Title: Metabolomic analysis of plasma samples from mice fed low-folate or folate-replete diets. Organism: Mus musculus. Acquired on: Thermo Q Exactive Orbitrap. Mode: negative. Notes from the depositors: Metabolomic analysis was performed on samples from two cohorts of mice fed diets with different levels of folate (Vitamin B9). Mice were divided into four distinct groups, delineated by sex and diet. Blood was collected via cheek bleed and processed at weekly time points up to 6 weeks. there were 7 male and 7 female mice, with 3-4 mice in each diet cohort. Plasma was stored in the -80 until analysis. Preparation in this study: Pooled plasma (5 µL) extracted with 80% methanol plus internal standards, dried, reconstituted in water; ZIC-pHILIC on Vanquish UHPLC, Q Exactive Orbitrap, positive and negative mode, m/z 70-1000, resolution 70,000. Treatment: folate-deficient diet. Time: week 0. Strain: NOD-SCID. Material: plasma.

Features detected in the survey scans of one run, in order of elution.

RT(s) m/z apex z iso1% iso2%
298 130.051 2.5e5 - - -
298 164.066 1.1e5 - - -
298 375.160 8.5e4 - - -
298 203.093 5.7e4 - - -
298 243.135 4.8e4 - - -
298 166.011 4.4e4 - - -
300 408.142 3.2e5 1 19 -
300 351.133 2.2e5 1 24 -
300 214.109 1.8e5 - - -
300 201.089 7.9e4 - - -
300 107.061 7.0e4 - - -
300 327.024 6.2e4 - - -
301 111.020 4.4e5 - - -
301 188.987 3.5e5 - - -
301 82.954 2.8e5 - - -
301 243.063 2.3e5 1 12 -
301 418.168 1.3e5 - - -
301 84.951 9.2e4 - - -
301 410.088 7.3e4 - - -
301 165.069 5.6e4 - - -
301 214.092 4.8e4 - - -
302 173.096 4.4e5 - - -
302 156.076 2.2e5 - - -
302 125.900 1.8e5 - - -
302 204.064 1.1e5 - - -
302 240.124 7.2e4 - - -
302 259.119 6.8e4 - - -
302 276.146 4.9e4 - - -
302 167.018 4.4e4 - - -
303 168.014 2.8e5 - - -
303 470.288 6.7e4 - - -
304 348.065 2.8e5 - - -
304 361.161 1.7e5 - - -
304 216.088 6.1e4 - - -
304 425.014 5.6e4 - - -
304 84.009 5.5e4 - - -
304 166.011 5.5e4 - - -
304 174.091 5.0e4 - - -
306 167.021 2.9e5 1 19 -
306 410.158 1.4e5 1 26 -
306 166.076 6.8e4 - - -
306 417.961 6.6e4 - - -
306 144.067 5.5e4 - - -
306 206.997 5.0e4 - - -
307 245.078 4.5e5 1 10 -
307 135.045 1.2e5 - - -
307 114.093 6.7e4 - - -
307 425.121 5.1e4 - - -
308 283.142 9.6e4 - - -
308 355.017 8.4e4 - - -
308 163.040 7.7e4 - - -
308 345.144 7.6e4 - - -
308 427.030 7.0e4 - - -
308 420.185 6.7e4 - - -
308 174.041 5.9e4 - - -
309 125.900 1.7e5 - - -
309 140.072 8.2e4 - - -
309 267.060 7.7e4 - - -
310 264.001 8.4e4 - - -
311 158.075 4.7e4 - - -
314 263.023 2.6e5 1 10 -
314 125.900 1.6e5 - - -
315 167.035 5.5e4 - - -
316 180.064 2.6e5 - - -
316 220.057 5.0e4 - - -
316 254.073 4.4e4 - - -
317 256.119 4.3e5 1 13 -
317 332.048 1.8e5 - - -
317 443.033 9.1e4 - - -
317 369.171 5.4e4 - - -
317 197.032 4.6e4 - - -
319 241.109 1.4e5 - - -
319 97.066 4.8e4 - - -
319 158.076 4.6e4 - - -
319 347.127 4.3e4 - - -
320 322.093 5.0e4 - - -
320 326.089 4.8e4 - - -
321 353.034 2.3e5 1 18 -
321 117.037 1.4e5 - - -
321 326.125 1.1e5 - - -
321 232.930 4.9e4 - - -
322 142.051 2.0e5 - - -
322 226.084 1.6e5 - - -
322 316.103 6.0e4 - - -
322 334.990 5.7e4 - - -
323 234.928 4.9e4 - - -
323 233.925 4.6e4 - - -
324 215.129 5.5e5 1 14 -
324 133.051 1.5e5 - - -
324 223.964 1.3e5 - - -
324 332.992 1.1e5 - - -
324 197.006 7.4e4 - - -
324 346.120 7.3e4 - - -
324 225.963 6.1e4 - - -
326 157.014 2.9e5 - - -
326 293.052 9.4e4 - - -
326 324.075 5.6e4 - - -
327 253.120 5.1e5 1 13 -
327 136.035 1.5e5 - - -
327 411.091 7.1e4 - - -
327 292.892 5.6e4 - - -
328 361.145 7.1e4 - - -
328 133.087 5.0e4 - - -
329 376.074 9.2e4 - - -
329 337.077 4.7e4 - - -
330 94.982 6.3e4 - - -
330 281.126 6.1e4 - - -
330 527.334 5.0e4 - - -
330 194.940 4.9e4 - - -
332 125.900 2.4e5 - - -
332 175.098 5.6e4 - - -
332 396.866 5.5e4 - - -
332 260.918 4.4e4 - - -
333 336.073 2.4e5 - - -
333 164.036 5.0e4 - - -
334 160.062 5.4e5 - - -
334 214.833 4.8e5 - - -
334 134.865 4.1e5 - - -
334 200.062 1.9e5 - - -
334 216.831 1.8e5 - - -
334 180.034 8.6e4 - - -
334 335.903 7.1e4 - - -
334 169.124 6.4e4 - - -
334 243.088 4.9e4 - - -
334 269.103 4.8e4 - - -
334 227.093 4.8e4 - - -
334 226.109 4.6e4 - - -
334 288.108 4.5e4 - - -
335 336.899 2.8e5 1 22 -
335 189.058 2.4e5 - - -
335 465.305 1.0e5 - - -
335 419.012 8.0e4 - - -
335 381.044 6.6e4 - - -
335 199.098 5.3e4 - - -
335 184.062 5.0e4 - - -
335 461.161 4.7e4 - - -
335 248.151 4.7e4 - - -
335 362.059 4.4e4 - - -
335 194.119 4.4e4 - - -
336 885.556 2.5e5 - - -
336 245.103 2.0e5 - - -
336 136.863 1.6e5 - - -
336 142.088 1.6e5 - - -
336 265.148 1.2e5 - - -
336 130.092 7.7e4 - - -
336 170.083 7.4e4 - - -
336 188.061 7.3e4 - - -
336 201.114 6.0e4 - - -
336 250.076 4.4e4 - - -
337 314.209 3.3e5 1 13 -
337 292.141 2.6e5 - - -
337 103.015 2.5e5 - - -
337 162.023 1.0e5 - - -
337 144.046 1.0e5 - - -
337 238.128 1.0e5 - - -
337 143.035 9.1e4 - - -
337 381.204 7.7e4 - - -
337 325.185 6.6e4 - - -
337 146.061 6.4e4 - - -
337 122.968 5.9e4 - - -
337 245.114 5.8e4 - - -
337 150.023 5.0e4 - - -
339 192.002 2.0e5 - - -
339 206.997 1.9e5 - - -
339 232.119 1.9e5 - - -
339 283.164 1.8e5 - - -
339 347.957 1.5e5 - - -
339 71.014 1.4e5 - - -
339 207.078 1.2e5 - - -
339 184.098 1.1e5 - - -
339 173.046 1.1e5 - - -
339 344.172 8.6e4 - - -
339 359.125 7.6e4 - - -
339 191.020 7.3e4 - - -
339 887.566 6.8e4 - - -
339 152.035 6.3e4 - - -
339 235.122 6.1e4 - - -
340 89.002 5.2e5 - - -
340 223.799 4.9e5 - - -
340 221.801 4.2e5 - - -
340 212.835 3.8e5 - - -
340 304.053 3.6e5 - - -
340 232.925 2.4e5 - - -
340 186.078 2.3e5 - - -
340 115.077 2.0e5 - - -
340 297.047 1.4e5 - - -
340 100.986 1.2e5 - - -
340 341.176 1.2e5 - - -
340 231.049 9.9e4 - - -
340 444.941 9.8e4 - - -
340 227.794 8.6e4 - - -
340 229.072 8.5e4 - - -
340 174.955 7.4e4 - - -
340 170.081 7.0e4 - - -
341 324.167 3.3e5 - - -
341 125.900 2.6e5 - - -
341 368.071 2.1e5 - - -
341 190.051 1.8e5 - - -
341 335.045 1.5e5 - - -
341 330.943 1.4e5 - - -
341 211.009 1.2e5 - - -
341 141.092 8.8e4 - - -
341 386.183 7.2e4 - - -
341 374.027 7.0e4 - - -
341 312.732 6.7e4 - - -
342 366.964 5.3e5 1 21 -
342 386.082 3.8e5 - - -
342 225.796 3.2e5 - - -
342 116.935 2.8e5 - - -
342 89.041 1.9e5 - - -
342 215.054 1.4e5 - - -
342 203.869 1.3e5 - - -
342 159.030 1.2e5 - - -
342 237.005 1.1e5 - - -
342 346.149 1.0e5 - - -
342 262.990 6.0e4 - - -
343 243.124 5.4e5 - - -
343 154.948 4.7e5 - - -
343 272.973 3.6e5 - - -
343 107.934 2.5e5 - - -
343 465.055 2.3e5 - - -
343 113.025 1.8e5 - - -
343 286.111 1.5e5 - - -
343 231.069 1.3e5 - - -
343 194.906 1.3e5 - - -
343 189.096 1.1e5 - - -
343 302.060 1.0e5 - - -
343 242.101 7.1e4 - - -
343 116.035 7.0e4 - - -
344 289.986 2.9e5 - - -
344 375.023 2.7e5 - - -
344 136.101 2.3e5 - - -
344 187.111 1.8e5 - - -
344 395.137 1.5e5 - - -
344 186.037 1.3e5 - - -
344 258.079 1.2e5 - - -
345 253.039 3.8e5 - - -
345 161.046 3.5e5 - - -
345 125.900 2.5e5 - - -
345 101.025 2.4e5 - - -
345 177.957 2.3e5 - - -
345 131.084 1.4e5 - - -
345 272.980 1.4e5 - - -
345 285.800 9.9e4 - - -
347 71.014 3.7e5 - - -
347 290.983 1.8e5 - - -
347 233.155 1.3e5 - - -
347 925.715 1.1e5 - - -
347 179.956 9.3e4 - - -
348 89.033 4.5e5 - - -
348 167.058 2.5e5 - - -
348 226.969 1.6e5 - - -
348 206.047 1.5e5 - - -
348 296.763 1.4e5 - - -
348 365.968 1.2e5 - - -
348 261.079 1.1e5 - - -
348 201.077 1.0e5 - - -
349 114.024 3.2e5 - - -
349 187.109 2.5e5 - - -
349 252.964 9.2e4 - - -
350 187.051 5.5e5 - - -
350 205.868 1.8e5 - - -
350 294.180 1.5e5 - - -
350 300.113 1.4e5 - - -
350 146.046 1.2e5 - - -
350 172.018 1.1e5 - - -
350 821.578 1.0e5 - - -
350 156.103 6.4e4 - - -
351 205.833 4.9e5 - - -
351 203.835 4.7e5 - - -
351 298.990 4.2e5 - - -
351 186.976 2.5e5 - - -
351 157.087 1.5e5 - - -
351 133.032 1.3e5 - - -
351 198.865 1.3e5 - - -
351 100.986 9.9e4 - - -
351 248.974 7.8e4 - - -
351 79.957 6.8e4 - - -
351 148.991 6.6e4 - - -
351 160.098 5.5e4 - - -
352 196.867 5.1e5 - - -
352 294.765 2.5e5 - - -
352 213.114 1.8e5 - - -
352 292.767 1.2e5 - - -
354 89.006 1.6e5 - - -
354 200.104 9.7e4 - - -
354 331.068 6.6e4 - - -
354 158.127 4.9e4 - - -
355 174.077 4.3e5 - - -
355 73.030 2.9e5 - - -
355 259.921 6.3e4 - - -
355 122.968 6.0e4 - - -
355 235.083 5.8e4 - - -
356 247.063 9.2e4 - - -
356 848.602 8.1e4 - - -
356 169.124 6.5e4 - - -
356 377.143 4.4e4 - - -
357 207.830 1.9e5 - - -
357 168.050 1.9e5 - - -
357 74.991 7.3e4 - - -
357 159.030 4.8e4 - - -
358 186.906 5.6e4 - - -
358 251.032 5.1e4 - - -
359 184.098 1.1e5 - - -
359 159.887 1.1e5 - - -
359 270.102 6.5e4 - - -
359 209.949 5.8e4 - - -
359 263.164 4.7e4 - - -
361 146.966 4.5e5 - - -
361 235.954 2.4e5 - - -
361 313.931 1.5e5 - - -
361 273.076 1.4e5 - - -
361 339.928 4.8e4 - - -
361 121.058 4.4e4 - - -
362 194.046 1.6e5 - - -
362 152.919 6.9e4 - - -
362 444.199 6.7e4 - - -
362 79.957 5.5e4 - - -
362 248.820 4.9e4 - - -
362 280.237 4.5e4 - - -
363 150.921 1.2e5 - - -
363 270.129 1.0e5 - - -
363 527.334 6.6e4 - - -
363 492.172 4.4e4 - - -
364 352.052 1.0e5 - - -
364 470.190 6.8e4 - - -
364 332.122 6.3e4 - - -
364 244.127 5.3e4 - - -
365 130.092 9.2e4 - - -
365 894.592 4.8e4 - - -
366 194.869 5.6e5 - - -
366 324.073 6.6e4 - - -
368 330.070 2.4e5 1 12 -
368 130.082 1.1e5 - - -
368 122.073 1.1e5 - - -
368 304.053 7.1e4 - - -
368 128.072 7.0e4 - - -
368 130.126 5.9e4 - - -
369 267.068 1.7e5 - - -
369 136.101 1.3e5 - - -
369 130.081 8.9e4 - - -
369 157.013 8.2e4 - - -
369 219.078 8.2e4 - - -
369 166.062 7.6e4 - - -
369 351.057 5.1e4 - - -
369 136.029 5.0e4 - - -
370 406.135 2.1e5 1 19 -
370 136.035 1.5e5 - - -
370 130.093 1.1e5 - - -
370 329.049 6.7e4 - - -
370 130.049 6.0e4 - - -
370 143.072 5.8e4 - - -
370 215.068 5.1e4 - - -
370 235.040 4.4e4 - - -
371 169.099 2.5e5 - - -
371 384.153 1.1e5 - - -
371 305.030 6.2e4 - - -
372 125.900 3.0e5 - - -
372 116.035 2.4e5 - - -
372 178.072 2.4e5 - - -
372 231.124 1.6e5 - - -
372 173.009 1.4e5 - - -
372 238.128 6.8e4 - - -
372 272.151 5.7e4 - - -
373 535.155 2.4e5 1 22 -
373 557.138 1.6e5 1 24 -
373 543.140 1.2e5 - - -
373 154.062 1.1e5 - - -
373 200.093 6.5e4 - - -
373 456.118 5.5e4 - - -
373 130.931 5.4e4 - - -
373 248.114 5.3e4 - - -
373 118.051 4.5e4 - - -
375 143.108 3.3e5 1 11 -
375 478.162 2.3e5 1 23 -
375 230.115 2.2e5 - - -
375 187.098 1.4e5 - - -
375 184.073 1.1e5 - - -
375 169.018 8.9e4 - - -
375 140.083 6.9e4 - - -
375 94.982 6.1e4 - - -
375 206.972 5.9e4 - - -
375 243.135 4.8e4 - - -
375 293.972 4.6e4 - - -
376 160.062 3.9e5 - - -
376 268.071 1.5e5 - - -
376 156.067 6.2e4 - - -
376 110.072 4.6e4 - - -
377 161.046 1.3e5 - - -
377 610.227 7.1e4 - - -
377 448.029 6.1e4 - - -
377 74.025 5.9e4 - - -
377 216.969 5.7e4 - - -
378 449.025 2.5e5 1 23 -
378 320.162 1.5e5 - - -
378 217.083 1.4e5 - - -
378 165.092 7.5e4 - - -
378 206.838 6.7e4 - - -
378 225.088 6.2e4 - - -
378 166.049 6.0e4 - - -
